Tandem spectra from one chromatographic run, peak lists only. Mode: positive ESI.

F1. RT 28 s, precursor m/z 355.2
m/z,RA
267.0,1.000
284.8,0.899
268.0,0.238
285.8,0.207
338.9,0.082
268.9,0.049
340.1,0.033

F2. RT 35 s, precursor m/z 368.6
m/z,RA
350.1,1.000
324.3,0.773
351.1,0.678
352.0,0.405
177.0,0.135
241.2,0.106
311.1,0.094
214.0,0.077
205.1,0.057
191.0,0.047
301.2,0.046
308.0,0.039
333.1,0.036

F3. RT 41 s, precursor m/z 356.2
m/z,RA
267.0,1.000
284.8,0.741
268.0,0.290
285.9,0.208
338.1,0.123
269.1,0.099
339.0,0.091
287.0,0.091
164.8,0.080
281.1,0.069
213.0,0.061
337.1,0.051
311.1,0.048

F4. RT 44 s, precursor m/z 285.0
m/z,RA
268.9,1.000
167.0,0.175
166.0,0.169
140.0,0.087
141.0,0.064
267.1,0.057
268.3,0.046

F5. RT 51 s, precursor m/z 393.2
m/z,RA
374.0,1.000
356.0,0.879
375.0,0.567
206.0,0.557
208.0,0.555
209.9,0.295
207.0,0.258
266.0,0.253
259.0,0.214
208.9,0.207
268.3,0.166
357.0,0.144
376.1,0.132
346.9,0.131

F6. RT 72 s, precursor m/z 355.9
m/z,RA
266.9,1.000
284.8,0.784
268.0,0.227
285.9,0.196
269.1,0.104
339.1,0.064
286.9,0.048

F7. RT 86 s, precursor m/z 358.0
m/z,RA
268.9,1.000
286.9,0.722
175.1,0.227
270.0,0.182
268.0,0.176
267.1,0.169
284.9,0.151
341.0,0.141
285.9,0.113
287.9,0.107
270.9,0.077

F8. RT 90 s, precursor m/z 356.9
m/z,RA
267.9,1.000
285.8,0.844
268.9,0.563
266.9,0.506
286.9,0.501
284.9,0.333
270.0,0.103
340.1,0.092
341.0,0.080
288.0,0.061

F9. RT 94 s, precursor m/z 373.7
m/z,RA
357.0,1.000
191.9,0.542
356.1,0.370
206.0,0.127
355.1,0.094
358.1,0.091
191.1,0.056
340.1,0.055

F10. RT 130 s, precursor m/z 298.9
m/z,RA
281.0,1.000
262.9,0.384
271.0,0.342
280.1,0.253
211.0,0.218
169.9,0.202
230.0,0.167
282.1,0.134
169.0,0.104
255.0,0.096
260.9,0.096
180.9,0.093
225.0,0.091
239.1,0.090

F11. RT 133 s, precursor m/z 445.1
m/z,RA
428.9,1.000
329.8,0.247
271.9,0.229
387.9,0.092
376.8,0.091
328.8,0.065
386.9,0.061
427.2,0.041
208.8,0.040
341.1,0.039
385.9,0.038
358.7,0.038

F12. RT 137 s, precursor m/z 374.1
m/z,RA
357.0,1.000
256.8,0.487
358.0,0.278
258.8,0.185
254.8,0.157
356.1,0.068
192.0,0.047
206.0,0.047
314.9,0.036

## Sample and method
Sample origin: Scopulariopsis flava
MS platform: LTQ FT
Preparation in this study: Microbial colonies sampled directly with a Prosolia flow-probe liquid microjunction surface sampling; MS1 acquisition on LTQ FT.
Study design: A survey of about 40 microbial strains from around the world, each sampled directly from the culture by real-time flow-probe mass spectrometry. The runs differ mainly by species and strain, with no treatment design.
Method: flow-probe liquid microjunction sampling, LTQ FT, MS1
Material: microbial culture
Data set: 40 Microbial Strains Worldwide Real-Time Metabolomics Using Flow-Probe Raw Thermo Files
Repository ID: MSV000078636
